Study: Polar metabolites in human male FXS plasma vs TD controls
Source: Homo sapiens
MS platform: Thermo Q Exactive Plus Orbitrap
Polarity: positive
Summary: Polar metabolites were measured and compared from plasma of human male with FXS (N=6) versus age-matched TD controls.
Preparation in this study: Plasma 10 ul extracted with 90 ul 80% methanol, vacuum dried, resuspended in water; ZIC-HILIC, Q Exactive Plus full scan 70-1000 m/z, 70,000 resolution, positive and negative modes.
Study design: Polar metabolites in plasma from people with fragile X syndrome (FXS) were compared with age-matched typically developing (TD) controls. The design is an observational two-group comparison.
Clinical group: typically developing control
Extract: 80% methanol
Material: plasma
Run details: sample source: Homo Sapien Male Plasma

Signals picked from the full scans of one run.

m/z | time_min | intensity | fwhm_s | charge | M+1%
235.165 | 5.75 | 1.9e6 | 11 | 1 | 8
140.118 | 5.75 | 1.4e6 | 53 | - | -
140.068 | 5.75 | 1.3e6 | 14 | - | -
164.092 | 5.75 | 5.6e5 | 20 | - | -
150.058 | 5.77 | 7.0e6 | 13 | 1 | 6
133.032 | 5.77 | 3.1e6 | 14 | 1 | 6
156.072 | 5.77 | 1.2e6 | 13 | - | -
104.053 | 5.77 | 9.7e5 | 11 | - | -
249.061 | 5.77 | 5.8e5 | 19 | 1 | 16
188.070 | 5.80 | 2.5e7 | 16 | 1 | 12
205.097 | 5.80 | 1.4e7 | 16 | 1 | 13
88.076 | 5.80 | 7.0e6 | 7 | - | -
146.060 | 5.80 | 1.3e6 | 14 | - | -
248.149 | 5.82 | 1.6e6 | 16 | 1 | 13
118.092 | 5.82 | 1.2e6 | 17 | - | -
159.091 | 5.82 | 7.2e5 | 19 | - | -
138.102 | 5.84 | 2.4e6 | 23 | - | -
126.103 | 5.84 | 8.4e5 | 26 | - | -
144.081 | 5.84 | 6.8e5 | 17 | - | -
118.067 | 5.84 | 5.2e5 | 19 | - | -
74.097 | 5.87 | 5.8e6 | 20 | - | -
130.159 | 5.87 | 2.5e6 | 27 | 1 | 11
88.076 | 5.89 | 7.3e6 | 7 | - | -
113.107 | 5.89 | 4.6e6 | 17 | - | -
100.112 | 5.89 | 5.9e5 | 77 | - | -
123.055 | 5.96 | 3.3e6 | 17 | - | -
139.050 | 5.96 | 1.7e6 | 14 | 1 | 7
138.055 | 5.99 | 3.6e6 | 16 | 1 | 6
74.097 | 6.01 | 8.1e6 | 17 | - | -
114.066 | 6.01 | 6.3e6 | 6 | 1 | 4
144.982 | 6.01 | 1.5e6 | 37 | - | -
76.076 | 6.01 | 1.2e6 | 6 | - | -
90.092 | 6.01 | 9.3e5 | 10 | - | -
146.980 | 6.01 | 7.0e5 | 29 | - | -
100.112 | 6.01 | 6.7e5 | 29 | - | -
138.102 | 6.06 | 2.5e6 | 13 | - | -
188.128 | 6.06 | 5.7e5 | 26 | - | -
112.039 | 6.06 | 5.4e5 | 14 | - | -
131.118 | 6.08 | 1.6e6 | 171 | - | -
104.107 | 6.11 | 5.7e6 | 69 | - | -
162.112 | 6.11 | 3.7e6 | 14 | 1 | 8
104.071 | 6.11 | 2.3e6 | 51 | - | -
166.086 | 6.11 | 6.2e5 | 17 | - | -
88.076 | 6.13 | 8.8e6 | 32 | - | -
120.066 | 6.13 | 2.3e6 | 10 | 1 | 4
157.061 | 6.13 | 1.8e6 | 14 | 1 | 6
140.118 | 6.13 | 1.6e6 | 16 | - | -
87.092 | 6.13 | 1.3e6 | 31 | - | -
126.103 | 6.13 | 1.2e6 | 21 | - | -
122.081 | 6.15 | 9.6e6 | 53 | - | -
127.087 | 6.15 | 1.3e6 | 64 | - | -
282.119 | 6.20 | 1.1e6 | 17 | 1 | 13
115.123 | 6.20 | 9.4e5 | 77 | - | -
104.071 | 6.23 | 1.1e7 | 6 | - | -
123.055 | 6.23 | 3.0e6 | 10 | - | -
87.092 | 6.23 | 1.4e6 | 6 | - | -
74.097 | 6.25 | 5.9e6 | 41 | - | -
129.102 | 6.25 | 1.2e6 | 40 | - | -
148.097 | 6.30 | 1.2e6 | 23 | - | -
130.159 | 6.30 | 1.0e6 | 16 | - | -
154.134 | 6.30 | 5.5e5 | 77 | - | -
138.102 | 6.32 | 2.7e6 | 16 | - | -
105.074 | 6.32 | 6.7e5 | 14 | 1 | 10
124.087 | 6.39 | 6.1e6 | 23 | 1 | 6
129.102 | 6.39 | 2.4e6 | 11 | 1 | 6
160.097 | 6.39 | 1.8e6 | 14 | 1 | 8
115.087 | 6.39 | 1.5e6 | 64 | - | -
86.097 | 6.39 | 1.3e6 | 34 | - | -
194.084 | 6.39 | 1.2e6 | 34 | 1 | 8
109.076 | 6.39 | 7.5e5 | 20 | - | -
192.074 | 6.39 | 5.3e5 | 14 | - | -
72.081 | 6.42 | 2.7e7 | 13 | 1 | 5
170.092 | 6.42 | 2.5e7 | 14 | 1 | 8
130.086 | 6.42 | 3.9e6 | 13 | 1 | 6
171.113 | 6.42 | 3.5e6 | 287 | 1 | 10
126.103 | 6.42 | 1.7e6 | 16 | - | -
118.086 | 6.44 | 6.9e7 | 19 | 1 | 0
123.103 | 6.44 | 6.9e5 | 13 | - | -
123.055 | 6.46 | 3.1e6 | 23 | - | -
84.081 | 6.46 | 8.7e5 | 17 | - | -
70.066 | 6.46 | 6.0e5 | 46 | - | -
162.050 | 6.46 | 5.5e5 | 16 | - | -
127.087 | 6.49 | 1.2e6 | 20 | - | -
214.091 | 6.49 | 7.5e5 | 73 | - | -
146.081 | 6.51 | 3.9e6 | 13 | 1 | 7
217.154 | 6.51 | 5.5e5 | 16 | 1 | 15
87.092 | 6.54 | 1.4e6 | 19 | - | -
88.076 | 6.56 | 8.7e6 | 17 | - | -
105.102 | 6.56 | 7.6e6 | 66 | - | -
90.092 | 6.56 | 1.5e6 | 27 | - | -
70.066 | 6.58 | 6.5e6 | 6 | - | -
113.108 | 6.58 | 5.2e6 | 46 | 1 | 7
156.102 | 6.63 | 1.7e6 | 14 | 1 | 10
116.058 | 6.65 | 5.2e5 | 7 | - | -
147.113 | 6.68 | 3.0e6 | 21 | - | -
157.097 | 6.68 | 5.4e5 | 23 | - | -
116.071 | 6.70 | 2.4e8 | 13 | 1 | 0
70.066 | 6.70 | 1.7e7 | 11 | 1 | 7
117.074 | 6.70 | 1.3e7 | 13 | 1 | 7
121.087 | 6.70 | 5.2e6 | 10 | - | -
138.102 | 6.70 | 3.5e6 | 23 | - | -
74.079 | 6.70 | 6.9e5 | 13 | - | -
90.092 | 6.73 | 2.4e6 | 17 | 1 | 6
203.139 | 6.73 | 7.4e5 | 14 | - | -
250.051 | 6.75 | 2.6e6 | 26 | 1 | 7
234.077 | 6.75 | 2.3e6 | 36 | 1 | 9
224.128 | 6.75 | 2.2e6 | 216 | 1 | 12
140.118 | 6.75 | 2.0e6 | 34 | - | -
139.123 | 6.75 | 7.4e5 | 126 | - | -
154.134 | 6.75 | 5.9e5 | 64 | - | -
165.054 | 6.77 | 3.8e6 | 14 | 1 | 9
104.107 | 6.77 | 2.5e6 | 9 | - | -
123.044 | 6.77 | 1.5e6 | 16 | 1 | 7
91.055 | 6.77 | 7.2e5 | 17 | - | -
123.040 | 6.77 | 6.4e5 | 84 | 1 | 14
189.123 | 6.77 | 6.0e5 | 16 | 1 | 14
182.081 | 6.80 | 1.1e7 | 14 | 1 | 10
136.076 | 6.80 | 4.1e6 | 14 | 1 | 9
87.092 | 6.80 | 1.7e6 | 10 | - | -
119.049 | 6.80 | 9.5e5 | 16 | - | -
188.101 | 6.80 | 6.0e5 | 14 | - | -
138.102 | 6.82 | 4.5e6 | 14 | 1 | 8
205.118 | 6.82 | 1.8e6 | 14 | 1 | 9
144.102 | 6.82 | 1.6e6 | 16 | 1 | 11
95.061 | 6.82 | 9.4e5 | 24 | - | -
147.044 | 6.82 | 9.2e5 | 14 | 1 | 13
156.042 | 6.82 | 9.0e5 | 17 | - | -
241.154 | 6.82 | 6.2e5 | 17 | - | -
226.045 | 6.82 | 5.1e5 | 17 | - | -
122.081 | 6.84 | 7.8e6 | 14 | - | -
127.087 | 6.84 | 1.1e6 | 31 | - | -
140.118 | 6.89 | 1.9e6 | 31 | - | -
87.092 | 6.89 | 1.6e6 | 16 | - | -
118.086 | 6.92 | 2.4e7 | 13 | - | -
113.107 | 6.92 | 3.3e6 | 7 | - | -
194.117 | 6.92 | 1.5e6 | 147 | - | -
138.102 | 6.94 | 4.2e6 | 16 | - | -
123.055 | 6.94 | 3.3e6 | 16 | - | -
249.108 | 6.94 | 2.0e6 | 14 | 1 | 8
115.087 | 6.94 | 1.3e6 | 21 | - | -
111.092 | 6.94 | 1.2e6 | 100 | - | -
143.081 | 6.94 | 1.1e6 | 13 | - | -
114.103 | 6.94 | 5.8e5 | 73 | - | -
229.154 | 6.96 | 9.8e6 | 13 | 1 | 11
88.076 | 6.96 | 9.4e6 | 26 | - | -
122.081 | 6.96 | 9.3e6 | 23 | - | -
105.102 | 6.96 | 8.5e6 | 19 | 1 | 5
74.097 | 6.96 | 5.7e6 | 9 | - | -
104.118 | 6.96 | 2.7e6 | 99 | 1 | 6
124.087 | 6.96 | 2.5e6 | 27 | - | -
233.124 | 6.96 | 1.0e6 | 10 | - | -
123.040 | 6.96 | 7.6e5 | 33 | - | -
146.117 | 6.99 | 1.6e6 | 4 | - | -
90.092 | 6.99 | 1.1e6 | 31 | - | -
139.018 | 6.99 | 5.3e5 | 99 | - | -
104.107 | 7.04 | 5.7e6 | 9 | - | -
129.102 | 7.04 | 1.5e6 | 31 | - | -
130.159 | 7.04 | 1.1e6 | 48 | - | -
200.068 | 7.04 | 5.4e5 | 10 | - | -
162.118 | 7.06 | 3.2e6 | 16 | - | -
162.133 | 7.06 | 1.5e6 | 10 | - | -
162.125 | 7.06 | 1.2e6 | 10 | - | -
86.097 | 7.06 | 1.2e6 | 16 | - | -
162.112 | 7.11 | 9.2e8 | 14 | 1 | 8
113.107 | 7.11 | 5.0e6 | 87 | - | -
163.109 | 7.11 | 3.6e6 | 13 | 1 | 7
102.092 | 7.11 | 2.7e6 | 14 | - | -
103.039 | 7.15 | 1.4e6 | 14 | - | -
162.098 | 7.15 | 1.1e6 | 13 | - | -
162.177 | 7.15 | 9.0e5 | 9 | - | -
146.117 | 7.18 | 2.5e7 | 13 | 1 | 8
160.133 | 7.18 | 1.6e7 | 14 | 1 | 8
169.036 | 7.18 | 6.1e5 | 11 | - | -
144.102 | 7.20 | 1.9e6 | 28 | - | -
175.108 | 7.20 | 1.7e6 | 11 | - | -
166.053 | 7.20 | 6.7e5 | 11 | - | -
162.048 | 7.20 | 5.5e5 | 9 | - | -
129.066 | 7.22 | 7.0e5 | 16 | - | -
104.071 | 7.27 | 2.7e6 | 41 | 1 | 5
156.102 | 7.27 | 9.8e5 | 13 | 1 | 8
74.097 | 7.34 | 5.7e6 | 20 | - | -
124.087 | 7.34 | 2.2e6 | 11 | - | -
123.055 | 7.37 | 5.2e6 | 27 | - | -
259.092 | 7.37 | 5.5e5 | 11 | 1 | 12
276.195 | 7.39 | 7.2e5 | 43 | - | -
118.086 | 7.41 | 2.0e7 | 84 | - | -
191.102 | 7.41 | 7.1e6 | 13 | 1 | 7
194.102 | 7.41 | 3.4e6 | 44 | 1 | 9
116.071 | 7.41 | 1.4e6 | 17 | - | -
276.144 | 7.41 | 1.1e6 | 10 | 1 | 11
252.144 | 7.41 | 8.6e5 | 80 | - | -
139.123 | 7.41 | 7.7e5 | 88 | - | -
126.055 | 7.41 | 7.3e5 | 76 | - | -
194.084 | 7.41 | 6.0e5 | 40 | 1 | 10
212.095 | 7.44 | 3.8e7 | 21 | 1 | 7
235.092 | 7.44 | 1.8e7 | 14 | 1 | 9
104.107 | 7.44 | 3.1e6 | 34 | - | -
239.106 | 7.44 | 5.1e5 | 19 | - | -
262.128 | 7.46 | 6.2e5 | 11 | 1 | 13
158.154 | 7.46 | 5.9e5 | 23 | 1 | 10
90.055 | 7.53 | 1.0e6 | 14 | - | -
136.062 | 7.58 | 8.2e6 | 46 | - | -
252.107 | 7.58 | 7.9e5 | 10 | 1 | 10
189.123 | 7.58 | 7.4e5 | 14 | 1 | 11
205.068 | 7.60 | 8.8e5 | 11 | - | -
174.087 | 7.63 | 5.2e5 | 11 | - | -
205.082 | 7.65 | 1.3e6 | 11 | - | -
138.102 | 7.68 | 2.4e6 | 31 | - | -
124.087 | 7.68 | 2.0e6 | 19 | - | -
249.108 | 7.68 | 7.7e5 | 19 | - | -
152.118 | 7.70 | 9.2e5 | 51 | 1 | 9
140.118 | 7.72 | 2.5e6 | 14 | 1 | 8
122.081 | 7.75 | 1.0e7 | 63 | 1 | 5
83.061 | 7.75 | 1.3e6 | 6 | - | -
111.092 | 7.75 | 1.2e6 | 68 | - | -
141.102 | 7.75 | 1.1e6 | 50 | - | -
213.123 | 7.75 | 8.2e5 | 48 | - | -
231.134 | 7.75 | 6.5e5 | 41 | 1 | 13
120.066 | 7.77 | 1.1e7 | 11 | 1 | 5
74.061 | 7.77 | 2.7e6 | 13 | - | -
102.055 | 7.77 | 2.6e6 | 13 | 1 | 4
127.087 | 7.77 | 1.6e6 | 13 | - | -
88.076 | 7.80 | 1.1e7 | 28 | - | -
70.066 | 7.80 | 6.3e5 | 41 | - | -
105.102 | 7.82 | 1.0e7 | 43 | 1 | 5
156.077 | 7.84 | 1.1e8 | 13 | 1 | 7
110.071 | 7.84 | 3.5e7 | 13 | 1 | 5
162.097 | 7.84 | 5.6e6 | 13 | - | -
138.102 | 7.84 | 2.8e6 | 26 | - | -
95.061 | 7.84 | 2.2e6 | 10 | 1 | 5
83.061 | 7.84 | 2.1e6 | 6 | - | -
126.103 | 7.84 | 1.5e6 | 48 | 1 | 8
115.088 | 7.84 | 1.3e6 | 13 | - | -
93.045 | 7.84 | 1.2e6 | 13 | - | -
112.087 | 7.84 | 1.2e6 | 13 | - | -
157.074 | 7.84 | 1.2e6 | 13 | 1 | 7
166.097 | 7.84 | 9.8e5 | 20 | 1 | 8
132.066 | 7.87 | 7.0e6 | 6 | - | -
178.058 | 7.87 | 6.3e6 | 11 | 1 | 6
106.086 | 7.87 | 5.4e6 | 18 | 1 | 5
111.055 | 7.87 | 4.6e6 | 13 | 1 | 5
87.092 | 7.87 | 2.4e6 | 14 | - | -
140.118 | 7.87 | 2.2e6 | 23 | - | -
124.087 | 7.87 | 1.9e6 | 20 | - | -
104.071 | 7.87 | 1.2e6 | 18 | - | -
220.108 | 7.87 | 9.4e5 | 17 | - | -
133.074 | 7.87 | 9.0e5 | 11 | - | -
212.139 | 7.87 | 8.9e5 | 48 | - | -
238.118 | 7.87 | 6.3e5 | 20 | - | -
144.113 | 7.87 | 5.6e5 | 41 | - | -
89.079 | 7.87 | 5.6e5 | 44 | - | -
90.055 | 7.89 | 6.5e6 | 6 | - | -
86.060 | 7.91 | 1.7e6 | 9 | - | -
114.066 | 7.94 | 4.9e6 | 4 | - | -
104.118 | 7.94 | 4.6e6 | 28 | 1 | 5
87.092 | 7.94 | 2.7e6 | 16 | 1 | 6
125.071 | 7.94 | 1.2e6 | 16 | - | -
114.103 | 7.94 | 7.9e5 | 41 | - | -
132.077 | 7.96 | 2.2e8 | 13 | 1 | 0
133.074 | 7.96 | 2.4e6 | 7 | - | -
133.080 | 7.98 | 9.8e6 | 13 | 1 | 2
258.110 | 7.98 | 3.9e6 | 11 | 1 | 9
146.165 | 7.98 | 5.2e5 | 38 | - | -
90.055 | 8.01 | 1.4e7 | 7 | 1 | 3
136.048 | 8.01 | 2.5e6 | 10 | - | -
203.052 | 8.01 | 2.3e6 | 13 | 1 | 8
133.074 | 8.01 | 2.1e6 | 6 | - | -
154.059 | 8.01 | 1.6e6 | 11 | - | -
280.092 | 8.01 | 1.3e6 | 11 | - | -
132.070 | 8.01 | 6.3e5 | 16 | - | -
83.061 | 8.03 | 9.5e6 | 7 | 1 | 5
234.077 | 8.03 | 7.8e6 | 17 | 1 | 7
114.066 | 8.03 | 7.4e6 | 10 | 1 | 5
104.107 | 8.03 | 7.4e6 | 14 | 1 | 5
250.051 | 8.03 | 3.6e6 | 36 | - | -
84.045 | 8.03 | 2.2e6 | 4 | - | -
156.042 | 8.03 | 1.8e6 | 23 | - | -
195.113 | 8.03 | 1.4e6 | 46 | 1 | 10
203.175 | 8.03 | 1.2e6 | 48 | - | -
140.068 | 8.03 | 1.2e6 | 20 | - | -
170.032 | 8.03 | 1.1e6 | 14 | - | -
86.097 | 8.03 | 1.0e6 | 17 | - | -
202.097 | 8.03 | 8.4e5 | 20 | - | -
116.107 | 8.03 | 7.4e5 | 17 | - | -
177.102 | 8.03 | 7.1e5 | 46 | - | -
281.029 | 8.03 | 6.3e5 | 10 | - | -
250.093 | 8.03 | 6.2e5 | 60 | - | -
152.022 | 8.03 | 5.9e5 | 11 | - | -
129.066 | 8.06 | 6.5e7 | 13 | 1 | 5
309.129 | 8.06 | 1.1e6 | 14 | 1 | 13
152.032 | 8.08 | 1.2e6 | 6 | - | -
230.095 | 8.08 | 6.3e5 | 13 | - | -
126.022 | 8.10 | 1.4e6 | 6 | - | -
280.186 | 8.10 | 8.2e5 | 31 | 1 | 13
331.111 | 8.10 | 6.2e5 | 13 | - | -
87.092 | 8.13 | 2.6e6 | 16 | - | -
151.048 | 8.13 | 2.5e6 | 11 | 1 | 6
101.071 | 8.13 | 2.0e6 | 6 | - | -
177.087 | 8.13 | 1.1e6 | 16 | - | -
979.941 | 8.13 | 9.1e5 | 13 | - | -
979.495 | 8.13 | 6.5e5 | 7 | - | -
84.045 | 8.15 | 2.4e7 | 7 | 1 | 5
169.058 | 8.15 | 1.1e7 | 13 | 1 | 6
229.118 | 8.15 | 3.0e6 | 13 | 1 | 11
87.092 | 8.15 | 2.6e6 | 4 | - | -
130.044 | 8.15 | 7.5e5 | 7 | - | -
980.052 | 8.15 | 7.4e5 | 16 | - | -
185.032 | 8.17 | 5.5e5 | 11 | - | -
147.076 | 8.20 | 1.0e8 | 16 | 1 | 0
130.050 | 8.20 | 1.0e8 | 16 | 1 | 0
148.080 | 8.20 | 6.2e6 | 14 | 1 | 11
131.053 | 8.20 | 5.8e6 | 14 | 1 | 2
126.022 | 8.20 | 3.4e6 | 10 | - | -
171.076 | 8.20 | 2.7e6 | 14 | 1 | 8
101.071 | 8.20 | 2.4e6 | 10 | 1 | 4
148.073 | 8.22 | 8.9e5 | 16 | - | -
979.830 | 8.22 | 8.0e5 | 17 | - | -
979.718 | 8.22 | 7.2e5 | 18 | - | -
128.118 | 8.22 | 5.2e5 | 50 | - | -
140.118 | 8.25 | 1.9e6 | 18 | - | -
124.087 | 8.25 | 1.7e6 | 18 | - | -
86.060 | 8.25 | 1.7e6 | 16 | - | -
230.150 | 8.25 | 9.5e5 | 44 | - | -
153.066 | 8.25 | 9.2e5 | 13 | - | -
130.045 | 8.25 | 7.6e5 | 11 | - | -
194.129 | 8.25 | 7.0e5 | 16 | - | -
979.608 | 8.25 | 6.1e5 | 17 | - | -
130.046 | 8.25 | 6.0e5 | 7 | - | -
255.097 | 8.25 | 5.4e5 | 14 | - | -
84.045 | 8.27 | 2.3e7 | 7 | - | -
211.107 | 8.27 | 8.3e5 | 16 | - | -
147.071 | 8.27 | 7.0e5 | 11 | - | -
146.081 | 8.27 | 6.9e5 | 30 | - | -
128.071 | 8.27 | 5.2e5 | 24 | - | -
88.076 | 8.29 | 9.4e6 | 7 | - | -
365.105 | 8.29 | 3.3e6 | 7 | 1 | 13
239.063 | 8.29 | 7.8e5 | 9 | - | -
74.097 | 8.32 | 6.2e6 | 50 | - | -
133.061 | 8.32 | 1.7e6 | 11 | - | -
189.087 | 8.34 | 1.8e6 | 13 | 1 | 10
217.082 | 8.36 | 8.3e6 | 14 | 1 | 8
346.020 | 8.43 | 1.3e6 | 13 | 1 | 11
132.065 | 8.46 | 4.9e6 | 6 | 1 | 7
353.026 | 8.46 | 1.5e6 | 23 | - | -
73.274 | 8.46 | 6.5e5 | 6 | - | -
102.054 | 8.51 | 6.8e5 | 14 | - | -
114.055 | 8.51 | 6.1e5 | 16 | - | -
293.097 | 8.53 | 4.6e8 | 14 | 1 | 11
331.044 | 8.53 | 2.5e8 | 16 | 1 | 10
661.081 | 8.53 | 3.6e7 | 11 | 1 | 21
372.071 | 8.53 | 1.6e7 | 16 | 1 | 14
645.104 | 8.53 | 2.8e6 | 11 | 1 | 34
139.018 | 8.53 | 2.4e6 | 21 | 1 | 5
991.118 | 8.53 | 1.9e6 | 10 | 1 | 33
73.453 | 8.53 | 1.8e6 | 11 | - | -
97.992 | 8.53 | 1.7e6 | 21 | - | -
826.100 | 8.53 | 1.7e6 | 10 | 2 | 68
371.074 | 8.53 | 1.4e6 | 17 | - | -
328.081 | 8.53 | 1.3e6 | 13 | 1 | 13
661.582 | 8.53 | 1.2e6 | 11 | 1 | 20
160.060 | 8.55 | 1.5e7 | 14 | 1 | 7
315.067 | 8.55 | 1.2e7 | 16 | 1 | 18
496.063 | 8.55 | 8.0e6 | 11 | 2 | 39
132.065 | 8.55 | 6.3e6 | 11 | - | -
349.055 | 8.55 | 6.0e6 | 14 | 1 | 9
335.037 | 8.55 | 5.4e6 | 14 | 1 | 10
287.055 | 8.55 | 2.0e6 | 13 | 1 | 8
247.092 | 8.55 | 1.7e6 | 14 | 1 | 13
665.074 | 8.55 | 1.4e6 | 13 | 1 | 22
73.274 | 8.55 | 9.2e5 | 7 | - | -
350.018 | 8.55 | 7.9e5 | 14 | - | -
339.034 | 8.55 | 6.9e5 | 11 | - | -
515.036 | 8.55 | 6.8e5 | 10 | 2 | 34
498.059 | 8.55 | 5.6e5 | 13 | - | -
226.026 | 8.55 | 5.4e5 | 11 | - | -
410.018 | 8.58 | 9.7e5 | 13 | - | -
86.060 | 8.58 | 5.4e5 | 23 | - | -
74.097 | 8.60 | 3.2e6 | 10 | - | -
333.040 | 8.60 | 1.2e6 | 16 | - | -
293.070 | 8.60 | 6.5e5 | 14 | - | -
106.050 | 8.62 | 1.4e6 | 11 | - | -
478.098 | 8.62 | 1.1e6 | 11 | 1 | 13
102.055 | 8.65 | 9.4e5 | 14 | - | -
436.087 | 8.65 | 6.3e5 | 11 | - | -
148.060 | 8.67 | 1.1e7 | 11 | 1 | 6
118.061 | 8.72 | 1.8e6 | 13 | - | -
315.079 | 8.74 | 1.5e7 | 35 | 1 | 11
184.073 | 8.76 | 8.3e5 | 17 | - | -
159.076 | 8.79 | 4.9e6 | 13 | 1 | 7
176.103 | 8.79 | 4.6e6 | 13 | 1 | 8
317.056 | 8.81 | 6.6e6 | 13 | 1 | 11
355.011 | 8.81 | 2.8e6 | 14 | 1 | 11
113.071 | 8.81 | 5.6e5 | 16 | - | -
359.006 | 8.84 | 1.1e6 | 14 | 1 | 13
74.097 | 8.91 | 5.0e6 | 20 | - | -
346.009 | 8.93 | 1.1e6 | 19 | - | -
350.015 | 8.93 | 9.6e5 | 14 | - | -
349.017 | 8.95 | 9.1e5 | 13 | - | -
74.097 | 9.03 | 5.4e6 | 6 | - | -
276.119 | 9.03 | 1.1e6 | 10 | 1 | 12
